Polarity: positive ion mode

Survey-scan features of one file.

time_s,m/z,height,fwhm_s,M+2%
206,203.063,1.5e4,3,-
206,654.141,6.6e3,2,-
206,654.545,4.0e3,3,-
206,653.943,3.8e3,2,-
206,279.096,7.0e3,3,-
206,805.185,6.6e3,2,-
206,758.429,3.9e3,3,-
206,805.986,3.4e3,3,-
206,804.984,3.4e3,2,-
206,556.347,3.2e3,2,-
207,805.386,8.7e3,2,-
207,805.588,7.0e3,3,-
207,805.788,4.4e3,2,-
207,707.951,4.6e3,3,-
207,637.865,2.1e4,2,-
207,282.903,4.6e3,4,-
209,750.462,1.3e4,2,-
209,474.356,9.6e3,2,-
209,229.139,5.5e3,4,-
209,574.358,1.2e4,3,-
209,219.899,3.5e3,6,-
209,304.247,1.5e4,2,-
209,732.452,6.0e3,3,-
209,772.445,4.4e3,3,-
210,203.034,3.2e3,34,-
210,331.210,1.2e4,4,-
211,316.054,1.5e4,1,-
211,318.879,1.2e4,2,-
211,188.919,1.2e4,1,-
211,101.950,7.8e3,1,-
211,151.035,6.6e3,129,-
211,192.943,4.5e3,1,-
211,100.112,4.5e3,1,-
211,458.856,4.0e3,1,-
211,185.022,1.0e4,42,-
211,90.526,5.6e3,158,-
211,98.984,4.8e3,3,-
211,718.435,4.4e3,2,-
211,129.979,4.3e3,64,-
211,183.077,3.5e3,2,-
211,173.929,3.1e3,93,-
212,748.446,1.1e4,2,-
212,733.586,5.4e3,2,-
212,733.987,3.9e3,3,-
212,733.786,5.1e3,2,-
213,551.481,3.9e3,2,-
213,661.374,3.7e3,3,-
213,661.576,3.6e3,3,-
213,551.315,3.3e3,3,-
213,623.123,3.1e3,2,-
213,171.148,1.2e4,3,-
213,118.122,8.4e3,74,-
213,257.975,8.5e3,3,-
214,712.048,1.9e4,2,-
214,199.188,4.0e3,112,-
215,779.401,3.8e3,2,-
215,257.979,8.4e3,27,-
215,544.346,3.4e3,3,-
215,209.202,3.9e3,3,-
216,282.907,4.6e3,4,-
216,566.330,5.7e3,2,-
216,274.965,3.4e3,8,-
216,695.881,7.5e3,2,-
216,476.909,3.1e3,2,-
217,236.168,7.5e3,5,-
217,217.104,1.6e4,3,-
217,720.454,1.3e4,3,9
217,199.130,6.8e3,2,-
217,295.049,6.5e3,3,-
218,149.060,1.9e4,3,-
218,742.431,3.7e3,3,-
218,576.373,5.0e3,7,-
218,732.455,1.6e4,3,-
218,646.576,1.0e4,2,-
219,732.449,1.5e4,2,-
219,646.323,6.9e3,3,-
219,861.427,3.6e3,2,-
219,312.151,3.3e3,2,-
219,736.398,1.1e4,2,-
219,736.148,7.0e3,2,-
219,234.203,4.0e3,3,-
220,167.548,3.9e3,129,-
220,574.358,2.2e4,4,-
221,799.103,4.8e3,3,-
221,282.903,4.5e3,12,-
221,798.935,3.5e3,3,-
221,799.435,3.4e3,3,-
221,958.719,3.1e3,3,-
221,884.879,4.5e3,2,-
221,596.320,2.6e4,2,-
221,580.592,1.6e4,2,-
221,500.321,5.5e3,2,-
221,737.405,4.7e3,2,-
221,884.680,4.6e3,3,-
221,482.310,4.5e3,2,-
221,737.234,4.2e3,2,-
221,884.479,4.0e3,3,-
222,737.397,4.4e3,3,-
222,169.976,3.2e3,102,-
222,272.933,1.2e4,22,-
222,740.416,5.6e3,3,-
223,734.467,7.7e3,3,-
223,274.968,3.5e3,4,-
224,643.603,6.6e3,3,-
224,643.351,4.8e3,3,-
224,552.351,3.2e3,2,-
224,857.460,2.0e4,3,-
224,184.002,1.3e4,251,-
224,653.087,8.0e3,2,-
224,652.834,5.7e3,2,-
224,870.106,4.2e3,2,-
224,82.014,4.4e3,130,-
224,644.394,3.2e3,2,-
224,966.087,3.1e3,2,-
225,282.907,4.3e3,6,-
225,732.451,2.3e4,3,-
225,574.358,2.2e4,2,-
225,556.347,9.6e3,2,-
225,733.451,7.9e3,3,-
225,770.405,5.3e3,3,-
225,538.338,4.0e3,2,-
225,216.950,3.4e3,102,-
225,500.207,4.9e3,2,-
225,167.551,3.4e3,3,-
226,126.989,5.0e3,195,-
226,326.084,1.0e4,2,31
226,264.121,8.7e3,3,-
226,342.138,5.6e3,2,-
226,914.086,4.3e3,2,-
227,272.936,1.1e4,2,-
227,118.122,8.6e3,13,-
227,761.912,4.7e3,2,-
227,914.293,3.8e3,2,-
227,914.097,4.8e3,3,-
227,913.894,3.7e3,2,-
227,761.742,3.6e3,3,-
227,176.554,3.4e3,208,-
227,282.903,4.3e3,5,-
227,274.968,3.6e3,1,-
228,385.146,8.1e3,2,-
228,218.151,5.4e3,33,-
229,272.933,1.1e4,7,-
230,720.453,2.3e4,3,7
230,742.434,2.0e4,3,7
230,239.966,1.3e4,258,-
230,204.174,4.6e3,3,-
230,562.359,3.6e3,3,-
230,872.224,1.5e4,2,-
230,871.974,1.5e4,2,-
230,758.568,1.3e4,23,-
230,871.723,8.2e3,2,-
230,61.007,4.6e3,79,-
230,260.925,3.9e3,94,-
230,697.784,3.7e3,2,-
230,697.981,3.6e3,2,-
230,430.329,7.7e3,2,-
230,315.178,6.2e3,3,-
230,176.971,3.1e3,72,-
231,219.896,4.2e3,10,-
231,389.251,4.2e3,4,-
232,353.232,7.6e3,3,-
232,522.341,1.9e4,3,-
232,734.955,1.5e4,2,-
232,698.447,9.3e3,3,-
232,772.425,9.2e3,3,-
232,576.620,5.8e3,2,-
232,574.359,4.2e3,3,-
232,317.210,3.6e3,2,-
232,393.220,3.4e3,3,-
232,540.353,1.7e4,3,-
232,580.345,1.6e4,2,-
232,740.478,6.3e3,2,-
232,398.761,4.5e3,24,-
232,564.372,4.0e3,2,-
232,778.418,3.8e3,3,-
232,648.848,3.4e3,3,-
232,393.227,3.3e3,3,-
233,748.446,9.4e3,6,14
235,414.336,2.2e4,2,-
236,428.317,1.3e4,2,-
236,710.407,2.4e4,2,7
236,782.565,3.6e3,22,-
237,784.583,5.8e3,23,-
237,617.141,3.5e3,2,-
238,628.148,4.3e3,2,-
238,627.899,4.2e3,2,-
238,785.587,3.6e3,17,-
238,629.387,3.2e3,2,-
238,638.902,4.1e3,2,-
238,640.142,3.3e3,2,-
238,639.153,5.7e3,2,-
238,640.394,3.7e3,2,-
238,810.602,3.1e3,8,-
239,649.911,5.3e3,2,-
239,860.536,3.7e3,2,-
239,651.150,3.4e3,2,-
239,650.161,7.2e3,2,-
239,219.899,4.3e3,4,-
239,651.398,4.0e3,2,-
239,662.405,5.1e3,2,-
239,662.157,3.8e3,2,-
239,875.210,3.6e3,2,-
240,661.169,7.4e3,2,-
240,660.917,6.3e3,2,-
240,532.542,4.1e3,2,-
240,533.532,3.8e3,2,-
240,672.173,1.0e4,2,-
240,671.924,7.2e3,2,-
240,673.411,6.4e3,2,-
240,541.148,4.8e3,2,-
240,673.163,4.7e3,2,-
240,889.885,4.6e3,2,-
240,542.137,4.3e3,2,-
240,542.538,4.3e3,2,-
240,672.675,3.8e3,2,-
240,541.546,3.4e3,2,-
240,683.180,1.3e4,2,-
240,684.423,1.1e4,2,-
240,682.930,9.0e3,2,-
240,550.152,8.6e3,2,-
240,551.143,7.5e3,2,-
240,550.353,6.3e3,2,-
240,549.950,6.0e3,2,-
240,904.563,5.9e3,2,-
240,684.168,5.6e3,2,-
240,550.941,5.5e3,2,-
240,542.337,5.1e3,2,-
240,551.343,5.1e3,2,-
240,906.212,3.3e3,2,-
240,550.553,3.2e3,2,-
240,678.923,3.1e3,3,-
241,708.449,1.5e4,2,-
241,724.699,1.5e4,2,-
241,694.187,1.4e4,2,-
241,693.938,1.0e4,2,-
241,559.948,1.0e4,2,-
241,695.427,8.1e3,2,-
241,559.157,8.0e3,2,-
241,559.749,7.4e3,2,-
241,560.149,6.6e3,2,-
241,695.175,6.5e3,2,-
241,318.136,5.1e3,9,-
241,920.889,3.6e3,2,-
241,555.552,3.4e3,2,-
241,555.752,3.2e3,2,-
241,561.143,3.1e3,2,-
241,318.877,1.3e4,2,-
241,331.110,8.0e3,1,-
241,231.907,7.8e3,58,-
241,229.143,3.3e3,6,-
241,558.957,1.1e4,2,-
241,568.162,6.3e3,2,-
241,558.754,6.0e3,2,-
241,919.236,5.7e3,2,-
241,569.154,5.0e3,2,-
242,705.196,1.8e4,2,-
242,567.761,1.6e4,2,-
242,568.751,1.4e4,2,-
242,577.760,1.3e4,2,-
242,704.942,1.2e4,2,-
242,567.963,1.1e4,2,-
242,567.562,1.1e4,2,-
242,706.433,1.0e4,2,-
242,568.954,9.7e3,2,-
242,568.553,9.5e3,2,-
242,717.189,9.4e3,2,-
242,754.433,8.6e3,3,-
242,706.181,7.6e3,3,-
242,933.913,7.4e3,2,-
242,705.696,7.1e3,2,-
242,574.356,5.8e3,2,-
242,578.755,5.5e3,2,-
242,564.357,5.0e3,2,-
242,935.567,5.0e3,2,-
242,569.950,4.2e3,2,-
242,700.937,4.2e3,2,-
242,711.944,3.9e3,2,-
242,565.348,3.8e3,2,-
242,564.558,3.7e3,2,-
242,577.167,3.6e3,2,-
242,576.566,2.0e4,2,-
242,716.200,1.9e4,2,-
242,577.559,1.7e4,3,-
242,576.368,1.5e4,2,-
242,715.949,1.3e4,3,-
242,577.359,1.1e4,2,-
242,717.439,1.1e4,3,-
242,948.587,9.1e3,3,-
242,576.969,9.1e3,2,-
242,586.765,8.8e3,2,-
242,716.702,8.2e3,2,-
242,578.553,6.7e3,2,-
242,573.162,6.6e3,2,-
242,577.960,6.4e3,2,-
242,950.241,5.1e3,2,-
242,573.362,4.8e3,2,-
242,572.961,4.0e3,2,-
242,574.151,3.5e3,2,-
242,582.757,3.4e3,2,-
242,585.374,2.6e4,2,-
242,586.365,2.3e4,2,-
242,727.208,2.3e4,2,-
242,585.573,2.0e4,2,-
242,585.172,1.8e4,2,-
242,586.564,1.7e4,2,-
242,726.955,1.6e4,2,-
242,586.166,1.6e4,3,-
242,963.594,1.5e4,2,45
242,728.446,1.4e4,2,-
242,963.931,1.2e4,2,-
242,587.357,1.0e4,3,-
242,585.774,1.0e4,2,-
242,727.708,9.9e3,2,-
242,732.450,9.5e3,2,-
242,728.199,9.5e3,2,-
242,581.966,7.1e3,2,-
242,587.557,7.0e3,2,-
242,964.263,7.0e3,2,-
242,257.979,6.3e3,35,-
242,964.915,5.8e3,2,-
242,582.170,5.6e3,3,-
242,722.949,4.6e3,2,-
242,582.959,4.4e3,2,-
242,587.758,3.6e3,2,-
242,729.943,3.2e3,3,-
243,738.214,2.6e4,2,-
243,594.380,2.6e4,2,-
243,595.369,2.1e4,2,-
243,739.454,1.5e4,2,-
243,594.579,1.4e4,2,-
243,739.202,1.1e4,2,-
243,595.569,9.7e3,2,-
243,590.774,8.9e3,2,-
243,590.973,8.0e3,2,-
243,739.956,6.3e3,2,-
243,979.592,6.3e3,2,-
243,544.345,4.8e3,2,-
243,581.766,4.8e3,2,-
243,740.699,4.4e3,2,-
243,582.366,3.8e3,1,-
243,585.971,3.7e3,2,-
243,734.208,3.6e3,2,-
243,583.160,3.6e3,2,-
243,607.564,3.1e3,2,-
243,593.978,2.1e4,2,-
243,594.969,1.8e4,3,-
243,737.962,1.7e4,2,-
243,738.715,1.1e4,2,-
243,977.938,1.0e4,2,-
243,599.778,9.3e3,2,-
243,594.778,6.9e3,2,-
243,599.378,6.3e3,2,-
243,590.572,6.3e3,2,-
243,595.770,4.7e3,2,-
243,591.172,4.6e3,1,-
243,600.771,4.4e3,2,-
243,600.370,3.8e3,2,-
243,591.963,3.8e3,2,-
243,740.945,3.4e3,2,-
243,616.367,3.3e3,2,-
243,592.765,3.2e3,1,-
243,602.780,2.4e4,2,-
243,604.175,2.2e4,2,-
243,603.775,2.2e4,2,-
243,748.968,1.7e4,2,-
243,750.457,1.7e4,3,-
243,603.383,1.6e4,2,-
243,750.210,1.2e4,2,-
243,604.970,1.2e4,2,-
243,992.613,1.2e4,2,-
243,604.374,1.2e4,2,-
243,599.577,9.7e3,2,-
243,605.168,9.0e3,2,-
243,603.584,7.5e3,2,-
243,994.266,7.3e3,2,-
243,751.699,5.6e3,2,-
243,604.573,5.3e3,2,-
243,599.980,4.4e3,1,-
243,744.965,4.1e3,2,-
243,745.214,3.7e3,2,-
243,611.588,2.6e4,2,-
243,612.981,2.5e4,2,-
243,612.579,2.3e4,2,-
243,759.976,1.8e4,2,-
243,612.191,1.8e4,2,-
243,761.467,1.6e4,2,-
243,613.180,1.4e4,2,-
243,761.217,1.3e4,2,-
243,608.383,1.0e4,2,-
243,613.977,1.0e4,2,-
243,272.936,9.6e3,3,-
243,608.581,9.5e3,2,-
243,612.388,8.3e3,2,-
243,608.179,6.0e3,2,-
243,622.185,6.0e3,2,-
243,513.654,5.9e3,2,-
243,762.707,5.8e3,2,-
243,613.381,5.6e3,2,-
243,609.373,5.5e3,2,-
243,614.176,5.0e3,2,-
